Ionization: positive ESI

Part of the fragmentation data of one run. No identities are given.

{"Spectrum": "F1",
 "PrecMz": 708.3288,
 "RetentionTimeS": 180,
 "ions": [[137.0605, 2], [147.0432, 5], [151.0387, 13], [152.0407, 4], [339.1193, 2], [396.1811, 15], [397.1821, 3], [410.1964, 10], [411.2030, 3], [467.2526, 7], [468.2636, 2], [611.2752, 13], [612.2795, 5], [613.2913, 100], [614.2942, 33], [615.2998, 10], [706.3116, 3], [708.3286, 38]]}

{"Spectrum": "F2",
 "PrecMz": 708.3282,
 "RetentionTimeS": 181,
 "ions": [[137.0589, 3], [147.0451, 7], [151.0395, 34], [152.0422, 3], [204.1029, 3], [347.1271, 3], [396.1805, 19], [397.1906, 4], [410.1940, 22], [411.1995, 6], [439.2197, 3], [467.2548, 7], [611.2704, 11], [612.2787, 4], [613.2903, 100], [614.2965, 35], [615.2960, 8], [708.3263, 20]]}

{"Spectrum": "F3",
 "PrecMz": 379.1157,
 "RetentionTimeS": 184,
 "ions": [[84.0823, 6], [102.0924, 13], [123.1164, 8], [143.0942, 5], [145.0501, 5], [187.0793, 7], [197.9375, 7], [202.1107, 10], [227.1345, 4], [245.1523, 9], [302.2113, 4], [313.2061, 4], [331.2173, 4], [332.2190, 5], [379.1146, 100]]}

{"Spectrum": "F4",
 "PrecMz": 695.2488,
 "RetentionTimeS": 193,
 "ions": [[137.0599, 19], [151.0392, 100], [151.0742, 5], [152.0426, 11], [163.0401, 7], [175.0768, 3], [193.0485, 7], [211.0589, 5], [259.0965, 8], [277.0868, 5], [308.1078, 4], [309.1119, 6], [321.1153, 3], [471.1452, 19], [472.1521, 5], [481.1664, 6], [483.1833, 5], [499.1756, 6]]}

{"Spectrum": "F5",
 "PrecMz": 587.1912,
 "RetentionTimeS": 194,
 "ions": [[131.0502, 6], [137.0604, 35], [151.0389, 100], [199.0390, 14], [203.0716, 8], [217.0875, 6], [231.0654, 34], [257.0814, 12], [281.0815, 7], [295.0950, 7], [297.1111, 31], [321.1122, 15], [323.1254, 9], [341.1129, 7], [401.1387, 7], [429.1323, 11], [553.1865, 8], [558.0165, 11]]}

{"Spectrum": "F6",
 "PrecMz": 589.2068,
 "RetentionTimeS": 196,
 "ions": [[137.0595, 36], [151.0390, 100], [152.0420, 6], [175.0391, 17], [189.0554, 7], [199.0400, 12], [231.0655, 25], [257.0805, 6], [283.0967, 13], [293.0798, 9], [297.1126, 17], [321.1128, 10], [339.0854, 12], [341.1065, 8], [417.1331, 11], [429.1314, 9], [445.1304, 7], [463.1406, 12]]}

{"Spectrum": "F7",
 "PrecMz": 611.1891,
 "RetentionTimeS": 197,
 "ions": [[137.0607, 5], [147.0453, 6], [151.0396, 12], [168.1025, 6], [216.1203, 5], [275.1815, 5], [293.1869, 4], [295.0689, 4], [325.1153, 5], [360.1687, 5], [601.1575, 5], [609.1721, 42], [611.1876, 100]]}

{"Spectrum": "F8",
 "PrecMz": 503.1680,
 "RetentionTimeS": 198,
 "ions": [[137.0593, 5], [140.0677, 5], [147.0416, 5], [151.0374, 14], [211.1484, 4], [313.1055, 4], [379.1124, 5], [411.0770, 4], [503.1674, 100]]}

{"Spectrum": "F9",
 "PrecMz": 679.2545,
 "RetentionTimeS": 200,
 "ions": [[137.0600, 47], [151.0400, 100], [152.0426, 7], [189.0539, 6], [203.0706, 7], [259.0938, 11], [293.0820, 6], [297.1139, 14], [307.0966, 14], [308.1073, 7], [309.1061, 7], [313.1061, 5], [325.1037, 6], [326.1157, 10], [327.1215, 6], [339.1217, 26], [339.1561, 6], [347.1239, 6]]}

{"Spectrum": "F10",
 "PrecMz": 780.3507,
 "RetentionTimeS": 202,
 "ions": [[137.0598, 2], [147.0442, 10], [151.0391, 7], [208.0973, 19], [279.1754, 4], [410.1974, 5], [427.2206, 2], [467.2466, 2], [616.3040, 15], [617.3063, 4], [628.2987, 3], [631.3161, 3], [634.3124, 100], [635.3185, 32], [636.3210, 7], [777.2886, 4], [778.2878, 2], [780.3424, 6]]}

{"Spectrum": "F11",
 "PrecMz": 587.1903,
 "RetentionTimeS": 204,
 "ions": [[151.0393, 100], [152.0427, 10], [195.0799, 4], [223.0753, 3], [227.1066, 4], [240.0772, 2], [255.1022, 20], [256.1052, 4], [283.0973, 28], [284.1007, 5], [389.1390, 3], [407.1487, 13], [408.1533, 4], [558.0170, 2], [584.1614, 3]]}

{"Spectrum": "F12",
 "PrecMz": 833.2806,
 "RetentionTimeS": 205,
 "ions": [[137.0593, 3], [151.0394, 100], [152.0423, 12], [153.0541, 20], [154.0591, 4], [259.0972, 6], [299.0919, 3], [325.1097, 5], [326.1107, 3], [339.1260, 5], [497.1551, 3], [513.1923, 3], [663.2220, 3], [681.2315, 27], [682.2394, 13], [683.2372, 3], [693.2286, 3], [813.2524, 3]]}

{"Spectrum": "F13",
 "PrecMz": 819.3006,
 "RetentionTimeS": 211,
 "ions": [[137.0612, 11], [138.0617, 3], [151.0393, 54], [152.0431, 7], [153.0550, 100], [154.0579, 9], [203.0691, 5], [259.0955, 11], [301.1084, 3], [311.0938, 6], [327.0842, 6], [377.1393, 4], [483.1804, 3], [501.1927, 3], [667.2501, 11], [668.2518, 5], [751.2131, 6], [817.2793, 6]]}

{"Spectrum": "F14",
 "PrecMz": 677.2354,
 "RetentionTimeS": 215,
 "ions": [[137.0611, 25], [147.0473, 6], [151.0390, 100], [189.0581, 6], [211.1428, 5], [277.0847, 5], [293.0812, 7], [297.1104, 6], [313.1051, 5], [321.1085, 13], [323.1285, 10], [335.1223, 7], [337.1079, 6], [339.1254, 6], [365.1324, 17], [507.1829, 6], [622.0270, 9], [675.2189, 6]]}

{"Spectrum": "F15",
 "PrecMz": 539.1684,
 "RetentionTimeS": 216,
 "ions": [[137.0594, 36], [151.0397, 100], [152.0423, 8], [163.0762, 7], [175.0752, 20], [191.0704, 47], [192.0746, 8], [307.0974, 8], [317.1169, 23], [318.1197, 8], [321.1118, 30], [322.1169, 10], [333.1119, 22], [335.1270, 20], [347.1300, 18], [349.1438, 15], [359.1288, 16], [539.1685, 59]]}

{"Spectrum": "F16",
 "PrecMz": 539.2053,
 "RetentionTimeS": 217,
 "ions": [[137.0596, 11], [151.0394, 100], [152.0428, 4], [163.0764, 3], [175.0747, 6], [187.0752, 3], [191.0701, 15], [201.0918, 3], [307.0959, 2], [317.1180, 10], [318.1217, 3], [321.1126, 9], [333.1102, 5], [335.1288, 6], [347.1269, 7], [349.1419, 7], [359.1283, 7], [415.1178, 3]]}

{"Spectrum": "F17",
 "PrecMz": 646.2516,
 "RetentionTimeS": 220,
 "ions": [[137.0601, 18], [175.0756, 8], [187.0759, 15], [201.0912, 18], [265.0856, 5], [297.1123, 100], [298.1160, 19], [299.1253, 7], [303.1028, 5], [307.0968, 5], [309.1125, 4], [317.1177, 5], [321.1121, 14], [333.1123, 12], [335.1281, 18], [347.1280, 7], [349.1427, 5], [521.1961, 7]]}

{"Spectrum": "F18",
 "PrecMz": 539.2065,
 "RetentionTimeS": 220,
 "ions": [[137.0599, 100], [151.0393, 88], [175.0758, 39], [187.0756, 18], [191.0703, 65], [201.0913, 16], [303.1024, 17], [307.0967, 18], [315.1004, 14], [317.1177, 43], [318.1227, 11], [321.1127, 48], [322.1157, 10], [333.1123, 36], [335.1275, 23], [347.1281, 38], [349.1435, 28], [359.1273, 17]]}

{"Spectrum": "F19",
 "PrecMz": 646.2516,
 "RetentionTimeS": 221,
 "ions": [[137.0601, 18], [175.0752, 8], [187.0753, 16], [201.0915, 16], [265.0857, 5], [297.1123, 100], [298.1163, 19], [299.1256, 6], [303.1024, 4], [307.0962, 4], [317.1178, 4], [321.1128, 13], [333.1118, 12], [335.1283, 20], [336.1326, 4], [347.1271, 8], [349.1419, 4], [521.1950, 6]]}

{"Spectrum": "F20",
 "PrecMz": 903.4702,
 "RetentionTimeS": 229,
 "ions": [[120.0822, 1], [138.0555, 2], [147.0703, 1], [151.0390, 4], [172.1321, 1], [216.9240, 1], [339.1245, 1], [463.1390, 1], [622.0311, 1], [900.9772, 1], [901.9683, 1], [903.4691, 100]]}

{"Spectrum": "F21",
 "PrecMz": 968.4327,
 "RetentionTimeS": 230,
 "ions": [[147.0441, 4], [151.0395, 4], [204.0860, 3], [396.1813, 20], [397.1808, 3], [410.1963, 3], [465.2387, 6], [466.2390, 4], [613.2859, 4], [670.3499, 4], [816.3953, 4], [820.3794, 9], [821.3885, 5], [822.3965, 100], [823.3997, 58], [824.4055, 16], [966.4183, 3], [968.4283, 17]]}

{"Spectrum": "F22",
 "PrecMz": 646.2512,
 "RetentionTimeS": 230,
 "ions": [[137.0602, 19], [175.0763, 6], [187.0759, 12], [201.0915, 15], [265.0873, 4], [291.1031, 4], [297.1124, 100], [298.1162, 19], [299.1253, 7], [303.1030, 4], [307.0969, 5], [317.1165, 4], [321.1122, 11], [322.1164, 4], [333.1137, 11], [335.1284, 18], [347.1270, 5], [521.1955, 7]]}

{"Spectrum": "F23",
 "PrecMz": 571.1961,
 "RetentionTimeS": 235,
 "ions": [[131.0492, 10], [137.0597, 68], [138.0618, 9], [151.0386, 100], [175.0389, 18], [199.0758, 11], [259.0953, 14], [337.1054, 13], [339.1234, 9], [362.1142, 39], [363.1189, 10], [388.1294, 16], [389.1331, 11], [401.1360, 13], [432.1268, 21], [525.1921, 17], [569.1763, 10], [571.1984, 16]]}

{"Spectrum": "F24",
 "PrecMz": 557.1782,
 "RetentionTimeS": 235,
 "ions": [[133.0869, 6], [137.0606, 10], [151.0389, 22], [171.1373, 50], [172.1425, 5], [191.0712, 4], [208.1003, 4], [322.1127, 4], [450.1471, 4], [557.1772, 100]]}

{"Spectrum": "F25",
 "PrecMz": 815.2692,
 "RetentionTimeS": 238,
 "ions": [[151.0392, 100], [152.0434, 9], [153.0549, 63], [154.0580, 8], [259.0975, 10], [301.1076, 6], [311.0927, 29], [312.0968, 7], [327.0866, 37], [328.0900, 9], [339.1225, 9], [351.1232, 9], [451.1377, 6], [497.1599, 16], [498.1632, 7], [499.1763, 13], [663.2215, 12], [665.2419, 8]]}

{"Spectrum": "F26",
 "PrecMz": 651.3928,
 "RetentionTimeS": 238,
 "ions": [[137.0577, 22], [138.0653, 5], [151.0385, 7], [151.0751, 31], [203.1066, 10], [205.1229, 9], [217.1249, 8], [273.1125, 6], [277.0885, 8], [309.1132, 21], [321.1119, 15], [412.1345, 7], [425.1379, 6], [445.1689, 10], [457.1662, 12], [458.1740, 7], [649.2890, 16], [651.3925, 100]]}

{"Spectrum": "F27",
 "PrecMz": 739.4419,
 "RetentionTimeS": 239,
 "ions": [[151.0401, 30], [152.0434, 4], [233.0794, 3], [279.0949, 5], [415.2797, 5], [737.2570, 10], [739.4487, 100]]}

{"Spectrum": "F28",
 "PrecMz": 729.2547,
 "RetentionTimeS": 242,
 "ions": [[137.0600, 26], [151.0400, 100], [152.0440, 6], [365.1400, 4], [481.1600, 4], [497.1574, 4], [500.1857, 4], [685.2315, 4]]}

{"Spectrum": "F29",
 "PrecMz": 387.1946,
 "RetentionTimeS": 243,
 "ions": [[115.0867, 8], [147.1178, 7], [175.0154, 100], [193.0260, 4], [227.0449, 6], [231.0782, 10], [275.0659, 16], [309.2630, 9], [329.2095, 12], [330.2121, 5], [331.1300, 52], [332.1455, 7], [333.1579, 5]]}

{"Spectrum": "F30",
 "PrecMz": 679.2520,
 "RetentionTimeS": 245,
 "ions": [[137.0602, 45], [151.0393, 100], [153.0555, 15], [159.0439, 12], [163.0759, 13], [191.0708, 12], [259.0944, 19], [293.0791, 12], [297.1115, 25], [325.1064, 22], [337.1083, 10], [338.1152, 11], [339.1234, 18], [363.1254, 16], [364.1252, 14], [365.1384, 11], [527.2012, 25], [679.2493, 21]]}

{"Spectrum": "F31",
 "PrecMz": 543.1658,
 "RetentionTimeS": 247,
 "ions": [[119.0854, 4], [151.0392, 100], [152.0435, 7], [203.1080, 5], [339.1636, 4], [363.1207, 9], [364.1281, 7], [391.1161, 23], [392.1303, 4], [437.1957, 18], [438.2044, 4], [453.1569, 3], [481.2593, 3]]}

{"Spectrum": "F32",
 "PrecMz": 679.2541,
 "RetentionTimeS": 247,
 "ions": [[137.0596, 36], [151.0390, 100], [152.0415, 8], [259.0990, 10], [293.0819, 27], [319.0958, 15], [323.1301, 13], [325.1084, 32], [326.1132, 9], [339.1206, 8], [351.1227, 8], [375.1211, 12], [417.1321, 9], [437.1924, 58], [438.2004, 17], [526.1995, 12], [527.2071, 11], [677.2391, 29]]}

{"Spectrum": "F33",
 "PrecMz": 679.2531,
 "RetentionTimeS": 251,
 "ions": [[137.0602, 65], [151.0394, 100], [153.0543, 22], [163.0748, 13], [191.0704, 14], [293.0827, 26], [297.1123, 32], [319.0952, 12], [325.1073, 31], [337.1439, 47], [351.1227, 18], [364.1307, 63], [365.1349, 17], [526.1983, 20], [527.2062, 39], [528.2077, 13], [677.2384, 20], [679.2491, 15]]}

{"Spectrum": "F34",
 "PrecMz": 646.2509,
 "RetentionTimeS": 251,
 "ions": [[137.0599, 34], [175.0754, 20], [187.0750, 43], [201.0906, 36], [291.0998, 10], [297.1129, 100], [298.1154, 17], [299.1272, 11], [303.1000, 12], [317.1168, 12], [321.1132, 22], [323.1286, 9], [333.1124, 40], [334.1168, 10], [335.1273, 35], [347.1296, 20], [469.1658, 11], [521.1976, 21]]}

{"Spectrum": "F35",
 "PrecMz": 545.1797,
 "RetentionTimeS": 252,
 "ions": [[137.0605, 11], [151.0394, 100], [152.0427, 9], [153.0556, 8], [219.1024, 8], [221.1169, 17], [241.0838, 8], [293.0785, 5], [326.1164, 10], [333.1098, 16], [334.1166, 6], [337.1050, 5], [364.1295, 25], [365.1351, 14], [391.1108, 6], [499.1402, 9], [543.1602, 8], [545.1760, 9]]}

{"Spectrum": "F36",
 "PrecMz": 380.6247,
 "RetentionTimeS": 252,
 "ions": [[123.1183, 7], [133.9748, 3], [137.0609, 9], [151.0385, 4], [159.0803, 4], [160.9925, 4], [168.0402, 3], [171.0629, 8], [173.0802, 5], [213.0375, 100], [247.9327, 3], [335.1466, 15], [337.1275, 3], [367.1271, 3]]}

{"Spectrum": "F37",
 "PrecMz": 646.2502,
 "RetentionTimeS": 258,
 "ions": [[137.0603, 30], [175.0757, 8], [187.0753, 35], [201.0911, 42], [202.0952, 8], [277.0865, 6], [297.1124, 100], [298.1151, 16], [299.1271, 15], [307.0966, 7], [309.1139, 11], [321.1118, 24], [333.1119, 24], [334.1174, 6], [335.1286, 20], [347.1284, 13], [521.1954, 11], [644.0074, 6]]}

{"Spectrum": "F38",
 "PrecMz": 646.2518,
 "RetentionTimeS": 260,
 "ions": [[137.0603, 43], [175.0769, 26], [187.0753, 57], [201.0910, 67], [202.0948, 13], [291.0987, 13], [297.1129, 100], [298.1156, 29], [299.1268, 22], [307.0986, 12], [317.1154, 13], [321.1118, 33], [323.1252, 14], [333.1135, 41], [335.1285, 32], [347.1287, 26], [521.1981, 18], [644.0123, 14]]}

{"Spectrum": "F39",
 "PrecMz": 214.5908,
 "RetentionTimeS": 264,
 "ions": [[92.9027, 7], [94.0428, 8], [103.0527, 7], [122.0338, 14], [123.0445, 36], [124.0461, 7], [133.9284, 23], [137.0596, 100], [138.0640, 9], [147.9813, 7], [160.9917, 72], [161.9952, 9], [179.0024, 36], [193.0575, 8], [194.0728, 7], [197.0129, 18], [208.9527, 9], [209.9603, 28]]}

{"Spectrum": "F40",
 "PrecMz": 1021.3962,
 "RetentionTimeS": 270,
 "ions": [[137.0602, 12], [151.0396, 100], [168.0673, 8], [187.0781, 8], [204.0856, 22], [217.1291, 8], [259.0958, 16], [260.0994, 9], [274.0905, 14], [326.1166, 11], [337.1449, 20], [343.1508, 11], [366.1375, 21], [483.1786, 8], [497.1632, 19], [498.1627, 11], [869.3498, 13], [1003.3990, 11]]}

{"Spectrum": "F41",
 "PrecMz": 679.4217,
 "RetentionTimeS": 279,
 "ions": [[137.0603, 19], [151.0387, 33], [151.0741, 9], [152.0425, 6], [175.1133, 11], [203.1055, 11], [205.0859, 7], [205.1222, 11], [221.1144, 7], [233.0767, 6], [321.0789, 15], [326.1154, 11], [329.1423, 6], [353.1026, 44], [354.1039, 9], [364.1319, 10], [445.1635, 5], [679.4252, 100]]}

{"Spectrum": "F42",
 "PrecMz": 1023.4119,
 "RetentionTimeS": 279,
 "ions": [[126.0586, 11], [137.0605, 16], [138.0544, 10], [151.0395, 100], [151.0773, 7], [152.0416, 15], [168.0648, 9], [204.0858, 20], [205.1197, 11], [259.0994, 19], [274.0891, 11], [325.1090, 7], [327.1642, 7], [339.1204, 9], [366.1404, 11], [483.1794, 10], [497.1563, 32], [499.1767, 9]]}

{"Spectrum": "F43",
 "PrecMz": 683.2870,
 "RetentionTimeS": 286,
 "ions": [[71.0505, 4], [137.0605, 5], [151.0397, 26], [151.0763, 4], [165.0906, 4], [175.1114, 5], [189.1274, 6], [233.0795, 6], [293.0765, 5], [297.1127, 4], [311.1656, 10], [321.0759, 100], [322.0807, 29], [327.1562, 5], [342.1779, 4], [353.0995, 36], [354.1068, 16]]}

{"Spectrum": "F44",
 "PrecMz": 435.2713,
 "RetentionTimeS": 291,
 "ions": [[215.0882, 100], [216.0958, 5], [217.1013, 5], [326.1780, 6], [435.2721, 49]]}

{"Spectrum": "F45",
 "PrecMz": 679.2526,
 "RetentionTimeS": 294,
 "ions": [[137.0587, 6], [149.0612, 5], [151.0382, 26], [261.0920, 15], [275.1065, 11], [293.1139, 10], [294.1208, 5], [307.0913, 6], [310.1223, 16], [323.0943, 11], [325.1444, 100], [326.1507, 23], [360.1350, 5], [364.1372, 8], [527.1948, 6], [554.1831, 5], [677.2379, 9], [679.2596, 9]]}

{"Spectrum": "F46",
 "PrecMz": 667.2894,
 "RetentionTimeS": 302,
 "ions": [[135.0444, 65], [137.0604, 56], [151.0394, 19], [151.0752, 100], [159.0808, 46], [165.0907, 12], [173.0966, 18], [191.1060, 28], [203.1071, 28], [205.1231, 22], [217.1216, 40], [307.0931, 15], [326.1154, 41], [327.1221, 19], [339.1235, 40], [341.1739, 24], [622.0220, 28], [667.2929, 23]]}

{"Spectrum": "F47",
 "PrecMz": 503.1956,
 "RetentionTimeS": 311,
 "ions": [[106.0676, 5], [108.0451, 5], [156.0104, 23], [219.1752, 100], [220.1785, 19], [285.0208, 9], [339.1207, 5], [340.1297, 7], [351.1813, 6], [374.1821, 6], [375.1806, 4], [503.1977, 6]]}

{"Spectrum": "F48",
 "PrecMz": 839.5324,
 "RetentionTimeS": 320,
 "ions": [[227.1998, 1], [326.1781, 1], [839.5327, 100]]}

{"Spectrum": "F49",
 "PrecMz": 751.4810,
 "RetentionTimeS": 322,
 "ions": [[227.2019, 1], [228.2033, 1], [323.2721, 1], [341.2864, 1], [359.2935, 2], [360.2919, 1], [751.4825, 100]]}

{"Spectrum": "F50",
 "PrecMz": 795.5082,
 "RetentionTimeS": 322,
 "ions": [[211.1467, 3], [326.1714, 4], [795.5057, 100]]}

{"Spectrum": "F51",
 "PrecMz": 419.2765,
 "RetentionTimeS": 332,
 "ions": [[129.0524, 7], [277.0695, 27], [293.1409, 5], [417.2262, 27], [419.2777, 100]]}

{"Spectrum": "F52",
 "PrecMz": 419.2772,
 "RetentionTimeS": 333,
 "ions": [[129.0513, 8], [184.8870, 2], [277.0681, 19], [293.1340, 2], [321.1449, 2], [339.1660, 2], [375.1841, 3], [393.1944, 4], [394.1974, 2], [417.2271, 12], [419.2771, 100]]}

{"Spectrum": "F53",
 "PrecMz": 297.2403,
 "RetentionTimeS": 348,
 "ions": [[71.0855, 5], [81.0693, 13], [91.0552, 4], [95.0842, 8], [121.1022, 5], [123.1156, 7], [133.1026, 6], [141.1285, 13], [213.8719, 4], [297.2410, 100]]}

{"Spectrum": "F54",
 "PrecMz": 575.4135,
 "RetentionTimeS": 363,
 "ions": [[159.1165, 4], [161.1333, 3], [215.1235, 2], [395.3688, 8], [396.3665, 3], [413.3758, 11], [414.3782, 5], [573.3565, 3], [575.4129, 100]]}

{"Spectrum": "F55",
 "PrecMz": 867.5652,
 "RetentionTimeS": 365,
 "ions": [[633.4381, 4], [867.5659, 100]]}

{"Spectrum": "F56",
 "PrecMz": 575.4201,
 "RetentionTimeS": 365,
 "ions": [[159.1181, 39], [161.1318, 19], [162.1379, 19], [173.1326, 18], [255.2119, 26], [395.3666, 96], [413.3771, 100], [414.3808, 33], [490.0081, 19], [535.2689, 41], [573.3896, 26]]}

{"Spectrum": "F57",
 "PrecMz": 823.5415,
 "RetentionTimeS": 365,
 "ions": [[151.0408, 1], [255.2339, 2], [622.0320, 1], [823.5388, 100]]}

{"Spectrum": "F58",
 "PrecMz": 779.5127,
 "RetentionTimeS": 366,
 "ions": [[779.3881, 1], [779.5123, 100]]}

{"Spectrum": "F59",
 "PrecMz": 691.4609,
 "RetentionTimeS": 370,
 "ions": [[161.1329, 2], [255.2110, 2], [311.2931, 4], [341.1893, 2], [347.1953, 2], [359.1898, 5], [661.4244, 3], [662.4228, 2], [691.4596, 100]]}

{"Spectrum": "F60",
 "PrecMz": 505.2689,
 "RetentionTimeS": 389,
 "ions": [[124.1124, 33], [136.0527, 100], [138.0501, 37], [139.0550, 6], [162.0671, 5], [219.1747, 7], [220.1262, 6], [502.3801, 31], [503.3818, 9], [505.2660, 11]]}

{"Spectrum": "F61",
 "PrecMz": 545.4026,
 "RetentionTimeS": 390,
 "ions": [[183.1466, 4], [405.2989, 5], [545.4018, 100]]}

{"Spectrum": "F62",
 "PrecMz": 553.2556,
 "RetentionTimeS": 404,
 "ions": [[298.3421, 4], [419.1840, 10], [550.6309, 93], [551.6329, 78], [553.2546, 100]]}

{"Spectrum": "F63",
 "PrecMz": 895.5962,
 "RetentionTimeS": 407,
 "ions": [[283.2631, 2], [284.2622, 1], [895.5969, 100]]}

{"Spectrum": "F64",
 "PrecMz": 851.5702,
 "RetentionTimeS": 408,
 "ions": [[211.1442, 1], [283.2677, 1], [284.2687, 1], [326.1715, 2], [327.1736, 1], [439.2531, 1], [795.8693, 1], [807.9879, 1], [848.5427, 1], [849.0374, 1], [851.5694, 100]]}

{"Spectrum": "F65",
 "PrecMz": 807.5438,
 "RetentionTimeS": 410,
 "ions": [[173.0790, 1], [283.2673, 1], [284.2698, 1], [659.2870, 3], [661.2972, 1], [729.2021, 2], [747.2139, 1], [807.5443, 100]]}

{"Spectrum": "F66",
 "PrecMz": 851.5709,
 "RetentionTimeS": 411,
 "ions": [[183.1452, 5], [211.1467, 7], [217.1060, 9], [439.2583, 8], [520.1673, 8], [659.2891, 57], [660.2917, 21], [661.2942, 7], [717.2424, 7], [807.9820, 6], [811.1605, 7], [851.5695, 100]]}

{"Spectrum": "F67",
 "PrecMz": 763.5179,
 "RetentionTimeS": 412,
 "ions": [[721.2493, 1], [739.2770, 1], [763.5175, 100]]}

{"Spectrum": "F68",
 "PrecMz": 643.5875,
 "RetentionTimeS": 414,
 "ions": [[118.9967, 11], [121.0126, 100], [123.0115, 13], [137.0090, 99], [138.0074, 15], [153.0028, 75], [155.0224, 21], [171.0121, 31], [283.2637, 14], [373.2987, 21], [391.3060, 73], [392.3051, 36], [587.4083, 17], [626.5931, 12], [643.5823, 37]]}

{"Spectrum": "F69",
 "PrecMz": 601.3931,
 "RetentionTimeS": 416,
 "ions": [[543.3895, 8], [601.3945, 100]]}

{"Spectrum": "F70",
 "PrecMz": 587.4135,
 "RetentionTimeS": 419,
 "ions": [[257.1736, 1], [284.2593, 1], [331.2196, 2], [401.3062, 2], [558.0178, 11], [585.3055, 1], [585.4009, 1], [587.4118, 100]]}

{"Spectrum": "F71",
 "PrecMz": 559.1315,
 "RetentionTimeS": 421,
 "ions": [[223.0636, 3], [242.8495, 2], [285.0096, 2], [301.0598, 2], [357.0689, 4], [358.0751, 3], [556.3974, 3], [557.3632, 3], [559.1317, 100]]}

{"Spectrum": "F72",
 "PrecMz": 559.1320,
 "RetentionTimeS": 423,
 "ions": [[225.0664, 7], [357.0647, 6], [559.1305, 100]]}

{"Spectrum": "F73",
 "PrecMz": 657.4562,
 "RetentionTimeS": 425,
 "ions": [[184.8868, 4], [357.2780, 16], [657.4537, 100]]}

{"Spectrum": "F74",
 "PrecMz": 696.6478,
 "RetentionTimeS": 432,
 "ions": [[184.8878, 6], [311.2957, 100], [312.2975, 24], [696.6495, 20]]}
